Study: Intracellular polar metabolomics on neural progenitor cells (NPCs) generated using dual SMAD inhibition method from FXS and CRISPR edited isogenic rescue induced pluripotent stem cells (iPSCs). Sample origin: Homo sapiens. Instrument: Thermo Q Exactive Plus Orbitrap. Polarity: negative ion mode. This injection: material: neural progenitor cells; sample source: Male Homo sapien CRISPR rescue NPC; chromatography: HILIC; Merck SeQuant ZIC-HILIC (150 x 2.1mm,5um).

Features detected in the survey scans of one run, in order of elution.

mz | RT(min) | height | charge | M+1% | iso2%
174.066 | 11.39 | 1.3e5 | - | - | -
164.082 | 11.39 | 1.1e5 | - | - | -
185.046 | 11.39 | 8.5e4 | - | - | -
134.035 | 11.42 | 7.9e5 | - | - | -
149.045 | 11.42 | 3.3e5 | - | - | -
164.046 | 11.42 | 2.1e5 | - | - | -
166.061 | 11.42 | 2.0e5 | - | - | -
210.078 | 11.42 | 2.0e5 | - | - | -
108.055 | 11.42 | 1.8e5 | - | - | -
138.066 | 11.42 | 1.8e5 | - | - | -
200.094 | 11.42 | 1.7e5 | - | - | -
135.066 | 11.42 | 1.5e5 | - | - | -
134.071 | 11.42 | 1.4e5 | - | - | -
138.030 | 11.42 | 1.4e5 | - | - | -
156.056 | 11.42 | 1.4e5 | - | - | -
229.084 | 11.42 | 1.1e5 | - | - | -
161.082 | 11.42 | 1.1e5 | - | - | -
172.051 | 11.42 | 1.1e5 | - | - | -
205.073 | 11.42 | 1.0e5 | - | - | -
176.082 | 11.42 | 1.0e5 | - | - | -
203.057 | 11.42 | 9.9e4 | - | - | -
155.035 | 11.42 | 9.6e4 | - | - | -
203.093 | 11.42 | 9.4e4 | - | - | -
190.050 | 11.42 | 9.0e4 | - | - | -
100.003 | 11.42 | 8.8e4 | - | - | -
110.043 | 11.42 | 8.8e4 | - | - | -
133.051 | 11.44 | 8.2e5 | - | - | -
118.040 | 11.44 | 7.5e5 | - | - | -
157.051 | 11.44 | 6.7e5 | - | - | -
173.082 | 11.44 | 2.2e5 | - | - | -
204.088 | 11.44 | 1.4e5 | - | - | -
133.059 | 11.44 | 1.3e5 | - | - | -
162.077 | 11.44 | 1.3e5 | - | - | -
212.093 | 11.44 | 1.1e5 | - | - | -
146.054 | 11.44 | 1.1e5 | - | - | -
96.055 | 11.44 | 1.0e5 | - | - | -
142.040 | 11.44 | 1.0e5 | - | - | -
166.017 | 11.44 | 9.6e4 | - | - | -
185.111 | 11.44 | 9.4e4 | - | - | -
95.060 | 11.44 | 8.5e4 | - | - | -
134.041 | 11.47 | 3.2e5 | - | - | -
119.024 | 11.47 | 2.6e5 | - | - | -
116.024 | 11.47 | 2.2e5 | - | - | -
245.030 | 11.47 | 1.9e5 | 1 | 9 | -
119.060 | 11.47 | 1.3e5 | - | - | -
120.019 | 11.47 | 1.2e5 | - | - | -
136.948 | 11.47 | 9.9e4 | - | - | -
137.071 | 11.47 | 9.7e4 | - | - | -
161.037 | 11.47 | 8.4e4 | - | - | -
94.992 | 11.49 | 2.5e5 | - | - | -
94.976 | 11.49 | 1.5e5 | - | - | -
161.008 | 11.49 | 1.5e5 | - | - | -
134.030 | 11.49 | 1.1e5 | - | - | -
134.062 | 11.49 | 1.1e5 | - | - | -
124.016 | 11.49 | 9.1e4 | - | - | -
152.071 | 11.51 | 1.0e5 | - | - | -
137.060 | 11.51 | 8.6e4 | - | - | -
240.516 | 11.56 | 1.1e5 | - | - | -
133.996 | 11.56 | 1.0e5 | - | - | -
208.534 | 11.56 | 9.3e4 | - | - | -
133.050 | 11.59 | 6.8e5 | 1 | 10 | -
149.045 | 11.59 | 3.6e5 | - | - | -
123.019 | 11.59 | 1.9e5 | - | - | -
161.082 | 11.59 | 1.5e5 | - | - | -
178.061 | 11.59 | 1.3e5 | - | - | -
132.019 | 11.59 | 1.1e5 | - | - | -
138.030 | 11.59 | 1.0e5 | - | - | -
135.019 | 11.59 | 1.0e5 | - | - | -
176.046 | 11.59 | 9.9e4 | - | - | -
122.975 | 11.59 | 9.9e4 | - | - | -
135.970 | 11.59 | 9.3e4 | - | - | -
110.043 | 11.59 | 9.3e4 | - | - | -
203.057 | 11.59 | 9.3e4 | - | - | -
165.077 | 11.59 | 8.9e4 | - | - | -
109.003 | 11.59 | 8.8e4 | - | - | -
155.035 | 11.59 | 8.6e4 | - | - | -
304.061 | 11.61 | 1.1e5 | 1 | 10 | 8
306.077 | 11.66 | 7.6e5 | 1 | 11 | 5
134.041 | 11.66 | 2.8e5 | - | - | -
91.039 | 11.66 | 8.4e4 | - | - | -
208.934 | 11.68 | 7.1e5 | - | - | -
74.992 | 11.71 | 4.8e5 | - | - | -
116.982 | 11.71 | 1.3e5 | - | - | -
404.132 | 11.71 | 9.9e4 | - | - | -
302.052 | 11.71 | 8.9e4 | 1 | 14 | -
133.051 | 11.73 | 6.4e5 | - | - | -
371.869 | 11.73 | 8.3e4 | - | - | -
177.066 | 11.73 | 8.3e4 | - | - | -
120.019 | 11.75 | 1.5e5 | - | - | -
134.071 | 11.75 | 1.1e5 | - | - | -
170.045 | 11.75 | 8.9e4 | - | - | -
149.071 | 11.75 | 8.7e4 | - | - | -
134.035 | 11.78 | 5.9e5 | - | - | -
89.013 | 11.78 | 1.3e5 | - | - | -
158.035 | 11.78 | 9.4e4 | - | - | -
135.066 | 11.78 | 8.6e4 | - | - | -
151.062 | 11.78 | 8.4e4 | - | - | -
316.848 | 11.80 | 1.1e5 | - | - | -
161.039 | 11.80 | 8.4e4 | - | - | -
186.518 | 11.80 | 8.2e4 | - | - | -
240.871 | 11.83 | 4.9e5 | - | - | -
318.848 | 11.83 | 1.8e5 | - | - | -
390.116 | 11.83 | 1.4e5 | 1 | 18 | -
200.094 | 11.83 | 1.1e5 | - | - | -
237.871 | 11.83 | 3.0e5 | - | - | -
234.872 | 11.83 | 2.6e5 | - | - | -
499.150 | 11.83 | 1.2e5 | - | - | -
640.836 | 11.83 | 1.2e5 | - | - | -
601.010 | 11.83 | 1.1e5 | 1 | 13 | -
133.051 | 11.85 | 7.1e5 | - | - | -
238.870 | 11.85 | 3.6e5 | - | - | -
248.023 | 11.85 | 1.9e5 | 1 | 6 | -
204.033 | 11.85 | 1.8e5 | - | - | -
312.850 | 11.85 | 1.0e5 | - | - | -
156.056 | 11.85 | 1.0e5 | - | - | -
176.046 | 11.85 | 9.7e4 | - | - | -
109.003 | 11.85 | 8.6e4 | - | - | -
315.849 | 11.85 | 9.6e4 | - | - | -
311.169 | 11.87 | 8.0e5 | 1 | 20 | -
297.153 | 11.87 | 3.2e5 | - | - | -
339.200 | 11.87 | 3.2e5 | - | - | -
134.052 | 11.87 | 3.0e5 | - | - | -
242.873 | 11.87 | 2.1e5 | - | - | -
239.871 | 11.87 | 2.0e5 | - | - | -
265.148 | 11.87 | 1.9e5 | - | - | -
236.870 | 11.87 | 1.8e5 | - | - | -
326.188 | 11.87 | 1.5e5 | - | - | -
139.937 | 11.87 | 1.2e5 | - | - | -
135.011 | 11.87 | 1.1e5 | - | - | -
184.937 | 11.87 | 9.0e4 | - | - | -
165.077 | 11.87 | 8.8e4 | - | - | -
111.044 | 11.87 | 8.2e4 | - | - | -
238.128 | 11.87 | 8.2e4 | - | - | -
376.100 | 11.88 | 1.0e5 | 1 | 15 | -
386.034 | 11.88 | 8.2e4 | - | - | -
76.003 | 11.92 | 1.0e5 | - | - | -
156.066 | 11.92 | 8.9e4 | - | - | -
474.844 | 11.93 | 2.2e5 | - | - | -
407.902 | 11.95 | 6.0e5 | - | - | -
408.899 | 11.95 | 3.8e5 | - | - | -
175.024 | 11.95 | 1.5e5 | - | - | -
248.080 | 11.95 | 1.2e5 | - | - | -
109.941 | 11.95 | 1.2e5 | - | - | -
562.858 | 11.95 | 3.8e5 | - | - | -
485.880 | 11.95 | 3.0e5 | - | - | -
564.856 | 11.95 | 1.0e5 | 1 | 25 | 10
74.992 | 11.97 | 4.9e5 | - | - | -
486.878 | 11.97 | 2.1e5 | - | - | -
271.473 | 11.97 | 2.0e5 | - | - | -
396.866 | 11.97 | 1.8e5 | - | - | -
336.899 | 11.97 | 1.5e5 | 1 | 26 | 14
485.135 | 11.97 | 1.3e5 | 1 | 27 | -
162.955 | 11.97 | 1.3e5 | - | - | -
89.013 | 11.97 | 1.2e5 | - | - | -
161.036 | 11.97 | 9.0e4 | - | - | -
325.185 | 11.99 | 7.4e5 | - | - | -
210.931 | 11.99 | 2.9e5 | - | - | -
139.006 | 11.99 | 2.7e5 | - | - | -
388.892 | 11.99 | 1.6e5 | - | - | -
466.870 | 11.99 | 1.5e5 | - | - | -
563.858 | 12.00 | 1.3e5 | - | - | -
545.952 | 12.02 | 1.5e5 | - | - | -
544.848 | 12.02 | 1.1e5 | 1 | 33 | 25
138.030 | 12.04 | 1.1e5 | - | - | -
199.073 | 12.04 | 8.6e4 | - | - | -
155.045 | 12.04 | 8.6e4 | - | - | -
293.176 | 12.07 | 2.2e5 | - | - | -
231.015 | 12.07 | 1.0e5 | - | - | -
91.039 | 12.07 | 8.2e4 | - | - | -
133.050 | 12.09 | 6.6e5 | - | - | -
203.057 | 12.09 | 8.8e4 | - | - | -
411.090 | 12.11 | 1.4e5 | - | - | -
209.934 | 12.11 | 9.6e4 | - | - | -
124.006 | 12.16 | 8.9e4 | - | - | -
192.087 | 12.19 | 5.0e5 | - | - | -
134.041 | 12.19 | 3.1e5 | - | - | -
94.976 | 12.19 | 1.4e5 | - | - | -
234.921 | 12.21 | 2.3e5 | - | - | -
485.200 | 12.22 | 1.0e5 | 1 | 24 | -
155.946 | 12.23 | 5.1e5 | - | - | -
156.943 | 12.23 | 3.5e5 | - | - | -
294.889 | 12.23 | 1.7e5 | - | - | -
194.939 | 12.23 | 1.1e5 | - | - | -
323.146 | 12.23 | 9.3e4 | - | - | -
310.902 | 12.26 | 8.9e5 | - | - | -
233.924 | 12.26 | 3.8e5 | 1 | 12 | -
286.912 | 12.26 | 3.1e5 | - | - | -
293.891 | 12.26 | 2.6e5 | - | - | -
311.902 | 12.26 | 1.8e5 | - | - | -
288.909 | 12.26 | 1.3e5 | - | - | -
103.002 | 12.26 | 1.1e5 | - | - | -
312.900 | 12.26 | 1.1e5 | - | - | -
133.050 | 12.28 | 5.8e5 | - | - | -
370.869 | 12.28 | 3.1e5 | - | - | -
134.051 | 12.33 | 3.1e5 | - | - | -
134.030 | 12.33 | 1.1e5 | - | - | -
94.976 | 12.36 | 1.3e5 | - | - | -
110.975 | 12.38 | 1.2e5 | - | - | -
133.997 | 12.38 | 9.8e4 | - | - | -
81.033 | 12.38 | 8.8e4 | - | - | -
